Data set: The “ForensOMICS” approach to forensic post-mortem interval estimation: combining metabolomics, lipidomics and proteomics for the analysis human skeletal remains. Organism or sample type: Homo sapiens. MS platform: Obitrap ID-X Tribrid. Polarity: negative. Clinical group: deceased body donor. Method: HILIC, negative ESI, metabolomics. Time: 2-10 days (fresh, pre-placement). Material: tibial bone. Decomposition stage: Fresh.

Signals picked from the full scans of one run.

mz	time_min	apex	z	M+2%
619.307	4.26	5.8e4	1	-
818.552	4.29	6.5e4	-	-
717.516	4.31	1.1e5	1	-
623.450	4.32	5.0e4	1	-
657.448	4.33	7.7e4	1	-
735.539	4.34	1.3e5	1	-
761.555	4.37	1.8e5	1	-
819.597	4.37	1.8e5	1	-
773.376	4.37	6.0e4	-	-
781.454	4.40	5.8e4	-	-
507.367	4.41	1.3e5	1	-
684.467	4.43	1.6e5	-	-
871.589	4.43	4.5e4	-	-
445.258	4.48	1.5e5	-	-
846.580	4.48	9.0e4	-	-
729.550	4.49	8.9e4	1	-
808.472	4.49	4.2e4	-	-
659.463	4.50	7.5e4	-	-
711.539	4.52	4.2e4	-	-
746.541	4.53	4.4e4	-	-
649.466	4.54	7.3e4	1	-
801.586	4.55	2.4e5	-	-
686.482	4.55	1.5e5	1	16
788.573	4.55	5.5e4	-	-
847.628	4.55	5.4e4	1	-
1153.717	4.55	4.5e4	1	-
745.537	4.56	5.1e4	-	-
712.498	4.58	2.2e5	1	-
685.477	4.58	1.7e5	-	-
772.557	4.58	5.4e4	-	-
766.589	4.59	1.1e5	1	-
593.404	4.60	1.4e5	1	10
844.568	4.60	4.8e4	-	-
781.579	4.61	7.6e4	1	-
1135.704	4.61	4.2e4	1	-
845.572	4.61	6.8e4	-	-
544.341	4.62	5.9e4	1	-
723.539	4.63	9.8e4	1	-
809.483	4.63	6.4e4	1	-
573.318	4.63	6.2e4	1	-
517.298	4.63	5.9e4	-	-
459.324	4.64	7.5e4	1	-
495.302	4.65	8.1e4	-	-
683.464	4.66	9.8e4	-	-
710.483	4.67	2.0e5	1	-
677.497	4.67	1.7e5	1	-
807.470	4.67	7.9e4	-	-
753.548	4.67	4.2e4	-	-
773.557	4.68	4.5e4	-	-
705.516	4.71	1.0e5	1	-
846.582	4.71	7.4e4	-	-
461.341	4.71	6.0e4	-	-
808.599	4.71	4.7e4	-	-
761.554	4.72	2.1e5	1	-
636.459	4.73	4.5e4	-	-
780.564	4.73	4.7e4	-	-
847.588	4.75	9.0e4	-	-
614.399	4.75	7.7e4	1	-
755.565	4.76	1.9e5	1	-
521.401	4.76	1.6e5	1	-
597.410	4.76	1.3e5	1	-
781.609	4.76	1.1e5	1	-
779.561	4.76	6.3e4	-	-
711.387	4.77	4.3e4	1	-
611.450	4.80	9.6e4	1	-
871.651	4.80	6.0e4	-	-
787.570	4.82	2.3e5	1	-
666.457	4.83	6.6e4	-	-
937.694	4.83	6.3e4	-	-
725.554	4.83	5.5e4	1	-
461.362	4.88	1.8e5	1	-
802.589	4.89	1.3e5	-	-
649.466	4.89	6.3e4	1	-
805.582	4.89	4.8e4	-	-
797.603	4.90	5.5e4	-	-
505.330	4.92	2.4e5	1	-
737.555	4.93	1.7e5	1	-
495.301	4.93	4.2e4	-	-
792.605	4.96	2.0e5	1	-
643.473	4.97	1.8e5	1	-
609.450	5.01	1.7e5	1	-
844.569	5.01	5.2e4	-	-
642.485	5.02	7.9e4	-	-
813.585	5.02	7.7e4	1	-
893.632	5.02	6.0e4	-	-
673.523	5.02	4.6e4	-	-
831.633	5.04	6.1e4	-	-
1022.716	5.05	5.8e4	-	-
523.362	5.06	6.7e4	1	-
1011.690	5.06	4.6e4	-	-
749.555	5.07	1.8e5	-	-
637.466	5.07	7.5e4	-	-
660.467	5.07	7.1e4	1	-
458.420	5.07	7.1e4	1	-
659.464	5.09	9.1e4	-	-
919.648	5.09	5.4e4	1	-
845.572	5.10	5.5e4	-	-
820.567	5.11	9.6e4	1	-
983.729	5.11	5.3e4	-	-
847.588	5.12	1.4e5	1	-
699.538	5.12	8.0e4	1	-
625.466	5.13	6.2e4	1	-
776.573	5.14	1.1e5	-	-
361.124	5.17	4.4e4	-	-
873.604	5.18	1.4e5	1	-
894.202	5.18	9.4e4	1	67
889.662	5.18	4.6e4	1	-
1007.734	5.19	1.9e5	1	-
757.560	5.19	9.0e4	1	-
867.183	5.19	6.8e4	1	88
663.482	5.19	6.3e4	-	-
941.590	5.19	5.3e4	1	-
1006.723	5.20	9.4e4	-	-
751.570	5.21	2.1e5	-	-
665.497	5.21	8.1e4	1	-
841.595	5.21	4.5e4	1	-
1005.720	5.23	1.4e5	-	-
627.482	5.24	1.5e5	1	-
752.573	5.24	8.5e4	-	-
617.453	5.25	5.2e4	-	-
642.456	5.25	4.5e4	-	-
495.302	5.28	1.1e5	1	44
659.508	5.28	6.2e4	1	-
522.321	5.28	4.9e4	1	-
855.506	5.30	1.2e5	1	15
598.458	5.31	9.8e4	1	-
733.524	5.31	5.1e4	1	-
923.493	5.32	6.8e4	1	-
873.667	5.32	6.7e4	1	-
673.523	5.32	4.2e4	1	-
1179.733	5.33	1.0e5	1	27
446.261	5.33	4.5e4	-	-
670.492	5.37	2.4e5	-	-
686.483	5.37	1.1e5	-	-
691.510	5.37	4.2e4	-	-
801.585	5.38	8.6e4	1	-
597.450	5.38	7.0e4	-	-
645.468	5.38	5.1e4	1	-
699.539	5.41	9.3e4	1	-
1189.751	5.41	6.7e4	1	-
759.538	5.41	5.8e4	1	-
689.499	5.41	4.9e4	-	-
813.535	5.44	2.4e5	1	14
712.498	5.44	1.7e5	1	-
685.479	5.44	1.7e5	-	-
1191.766	5.44	1.0e5	1	30
881.522	5.44	9.8e4	1	-
809.484	5.44	5.7e4	1	-
685.522	5.44	5.4e4	1	-
605.476	5.44	4.5e4	1	-
782.583	5.45	8.9e4	1	-
687.481	5.45	5.9e4	1	-
949.509	5.45	5.7e4	1	-
781.579	5.48	1.7e5	-	-
725.519	5.49	5.2e4	1	-
976.674	5.50	4.7e4	-	-
671.487	5.50	8.0e4	-	-
446.375	5.50	6.1e4	1	-
761.554	5.50	5.4e4	1	-
709.524	5.50	4.9e4	1	-
727.533	5.50	4.6e4	1	-
857.574	5.50	4.3e4	1	-
773.530	5.51	7.9e4	-	-
774.527	5.51	7.0e4	-	-
751.534	5.51	6.1e4	1	-
871.651	5.53	4.6e4	-	-
897.624	5.54	4.5e4	-	-
614.497	5.54	4.3e4	1	-
467.445	5.56	7.9e4	1	-
777.548	5.56	4.4e4	1	-
793.489	5.57	7.8e4	1	-
765.459	5.57	4.5e4	-	-
753.549	5.58	2.3e5	1	17
582.878	5.58	7.9e4	-	-
1001.688	5.58	5.1e4	1	-
599.466	5.59	8.7e4	1	-
975.672	5.59	6.1e4	-	-
678.501	5.61	1.7e5	-	-
641.453	5.62	7.2e4	-	-
523.362	5.63	1.1e5	1	-
611.466	5.63	5.3e4	1	-
526.446	5.64	1.5e5	1	-
668.472	5.64	1.4e5	-	-
516.417	5.64	7.1e4	1	29
543.436	5.64	6.1e4	1	-
657.471	5.64	5.9e4	-	-
775.570	5.65	1.2e5	1	-
791.475	5.65	4.8e4	1	-
640.423	5.65	4.3e4	1	-
779.565	5.66	1.9e5	1	-
767.564	5.66	5.1e4	1	-
650.866	5.69	5.2e4	-	-
793.580	5.70	7.0e4	-	-
446.904	5.73	1.6e5	-	-
667.469	5.73	8.4e4	-	-
800.542	5.73	6.5e4	-	-
795.596	5.74	2.0e5	-	-
805.580	5.74	1.1e5	1	-
801.586	5.74	1.1e5	1	-
409.309	5.74	9.7e4	1	-
794.583	5.74	4.3e4	-	-
703.513	5.74	1.7e5	1	-
694.488	5.74	1.2e5	-	-
514.891	5.74	1.1e5	-	-
921.663	5.76	8.9e4	1	-
542.432	5.76	8.3e4	-	-
665.498	5.76	7.9e4	1	-
552.461	5.77	2.1e5	1	8
569.451	5.77	6.9e4	1	-
810.615	5.77	6.7e4	-	-
781.580	5.79	1.6e5	1	-
832.600	5.79	6.1e4	-	-
956.704	5.79	5.9e4	-	-
841.616	5.80	1.7e5	1	17
831.597	5.82	1.2e5	-	-
745.597	5.82	5.7e4	1	-
857.573	5.82	5.3e4	1	-
835.531	5.83	6.3e4	1	-
970.682	5.83	5.0e4	-	-
940.714	5.84	6.5e4	-	-
845.574	5.84	5.8e4	-	-
953.685	5.85	1.1e5	-	-
731.545	5.85	8.5e4	1	-
508.348	5.86	2.0e5	-	-
808.599	5.86	1.5e5	-	-
822.615	5.86	1.5e5	-	-
691.512	5.86	8.0e4	1	-
833.649	5.86	5.0e4	1	-
811.590	5.87	5.3e4	-	-
870.525	5.87	5.1e4	-	-
939.709	5.88	1.2e5	-	-
737.555	5.89	9.1e4	-	-
723.519	5.89	4.5e4	-	-
869.522	5.90	9.9e4	-	-
641.453	5.90	6.5e4	1	-
883.591	5.90	5.1e4	1	-
937.509	5.90	5.1e4	1	-
953.533	5.90	5.0e4	1	-
796.599	5.91	9.6e4	-	-
808.636	5.91	5.8e4	-	-
673.517	5.91	5.4e4	-	-
646.488	5.91	4.4e4	-	-
827.597	5.91	4.3e4	1	-
660.431	5.92	5.0e4	1	-
651.482	5.93	1.3e5	1	-
819.596	5.93	6.8e4	-	-
745.548	5.94	9.8e4	1	-
725.555	5.94	5.4e4	1	-
739.571	5.95	1.1e5	1	-
645.485	5.95	8.1e4	-	-
729.529	5.95	7.4e4	1	-
726.385	5.95	6.6e4	-	-
833.612	5.96	2.4e5	1	-
821.612	5.96	2.2e5	-	-
1023.729	5.96	9.9e4	-	-
753.584	5.96	8.7e4	1	-
881.631	5.96	8.0e4	-	-
791.475	5.96	7.5e4	-	-
730.328	5.96	6.7e4	-	-
826.559	5.96	6.4e4	1	-
820.599	5.96	4.2e4	-	-
639.482	5.96	2.0e5	1	-
747.563	5.96	7.1e4	-	-
954.688	5.96	6.9e4	-	-
667.469	5.99	1.4e5	-	-
895.648	5.99	5.8e4	1	-
857.614	5.99	5.4e4	-	-
882.634	5.99	5.0e4	-	-
694.488	6.00	2.4e5	1	-
997.711	6.00	1.7e5	1	-
749.555	6.00	8.6e4	1	-
795.506	6.00	7.7e4	1	-
482.331	6.00	6.7e4	-	-
783.596	6.00	6.6e4	1	-
718.536	6.00	5.5e4	-	-
1033.713	6.00	5.4e4	-	-
833.572	6.00	4.9e4	1	-
957.663	6.00	4.4e4	-	-
905.631	6.00	4.3e4	-	-
974.698	6.00	4.2e4	-	-
1013.705	6.01	4.4e4	-	-
611.466	6.03	1.4e5	1	-
699.527	6.03	1.2e5	-	-
759.565	6.03	8.0e4	1	-
673.502	6.03	5.1e4	1	-
691.535	6.04	7.4e4	-	-
919.648	6.04	5.7e4	-	-
879.616	6.05	6.3e4	-	-
899.534	6.05	4.6e4	1	-
969.677	6.06	6.1e4	-	-
1007.735	6.07	2.3e5	-	-
752.574	6.07	1.8e5	-	-
767.593	6.07	1.1e5	-	-
831.547	6.07	1.1e5	1	-
996.699	6.07	1.0e5	-	-
978.690	6.07	9.9e4	-	-
588.474	6.07	9.8e4	-	-
648.369	6.07	9.6e4	-	-
994.683	6.07	5.3e4	-	-
692.538	6.07	4.6e4	-	-
866.598	6.07	4.3e4	-	-
809.612	6.08	2.5e5	1	14
598.503	6.08	2.2e5	1	-
1068.665	6.08	1.8e5	1	24
667.512	6.08	1.7e5	1	-
861.547	6.08	9.0e4	1	-
781.609	6.08	8.4e4	-	-
675.388	6.08	7.7e4	-	-
615.494	6.08	6.8e4	1	-
712.480	6.08	6.8e4	-	-
776.574	6.09	5.8e4	-	-
922.609	6.09	5.2e4	-	-
369.157	6.10	1.4e5	-	-
688.498	6.10	1.1e5	-	-
945.664	6.10	7.6e4	1	-
829.615	6.11	1.9e5	1	-
760.511	6.11	4.8e4	1	-
589.478	6.11	4.5e4	-	-
684.338	6.12	5.4e4	-	-
968.221	6.13	7.9e4	1	87
835.626	6.14	2.2e5	1	12
845.573	6.14	1.0e5	-	-
661.479	6.14	8.9e4	1	52
941.202	6.14	6.6e4	1	84
715.517	6.14	5.1e4	-	-
945.198	6.14	4.6e4	-	-
639.482	6.15	9.4e4	1	-
859.588	6.15	7.5e4	-	-
689.496	6.15	6.4e4	-	-
745.482	6.15	4.4e4	1	-
977.687	6.16	1.1e5	-	-
773.376	6.16	5.7e4	-	-
693.529	6.17	2.5e5	1	13
705.529	6.17	1.7e5	1	-
744.553	6.17	8.7e4	-	-
1004.706	6.17	8.6e4	-	-
838.609	6.17	5.5e4	-	-
856.618	6.17	5.4e4	-	-
787.571	6.17	4.5e4	1	-
846.577	6.17	4.4e4	-	-
839.621	6.18	1.1e5	1	-
825.606	6.18	9.2e4	1	-
735.540	6.18	8.2e4	1	-
850.558	6.18	4.5e4	-	-
811.500	6.18	4.4e4	-	-
993.680	6.19	5.6e4	-	-
723.539	6.20	5.1e4	-	-
530.433	6.20	4.9e4	-	-
797.576	6.20	4.4e4	-	-
575.430	6.20	4.2e4	-	-
540.461	6.21	1.1e5	1	-
871.590	6.21	8.9e4	1	-
951.669	6.21	6.3e4	1	-
687.495	6.22	1.3e5	-	-
1020.699	6.22	4.3e4	-	-
948.682	6.23	1.7e5	-	-
714.514	6.23	1.1e5	-	-
971.689	6.23	7.9e4	1	-
737.554	6.23	7.0e4	1	-
676.390	6.23	4.3e4	-	-
790.589	6.24	1.4e5	-	-
873.605	6.24	7.7e4	-	-
1024.732	6.24	7.0e4	-	-
885.604	6.24	5.9e4	1	-
483.326	6.25	7.3e4	-	-
880.618	6.25	4.9e4	-	-
823.590	6.26	1.1e5	-	-
995.697	6.26	1.0e5	-	-
601.409	6.26	6.2e4	1	-
645.484	6.27	1.6e5	1	33
559.345	6.27	1.5e5	-	-
929.671	6.27	4.6e4	1	-
735.564	6.28	9.4e4	1	-
813.606	6.28	8.4e4	-	-
1022.716	6.28	7.2e4	-	-
907.647	6.28	6.4e4	1	-
875.621	6.28	5.7e4	-	-
570.472	6.28	5.7e4	1	-
650.367	6.28	5.1e4	1	-
697.408	6.28	4.7e4	-	-
877.659	6.28	4.2e4	-	-
753.585	6.28	1.4e5	1	-
772.374	6.28	9.4e4	-	-
643.469	6.28	7.1e4	-	-
801.586	6.28	6.0e4	-	-
696.568	6.28	5.1e4	-	-
706.597	6.30	8.3e4	1	-
824.593	6.31	6.4e4	-	-
372.900	6.31	4.5e4	-	-
752.573	6.32	9.1e4	-	-
767.565	6.32	6.9e4	1	-
576.861	6.32	5.2e4	-	-
973.695	6.33	1.6e5	1	-
786.526	6.33	9.3e4	1	-
795.506	6.33	6.8e4	-	-
861.642	6.34	9.9e4	1	-
1021.713	6.34	8.7e4	-	-
855.615	6.34	7.6e4	-	-
560.347	6.34	6.5e4	-	-
848.593	6.34	5.7e4	-	-
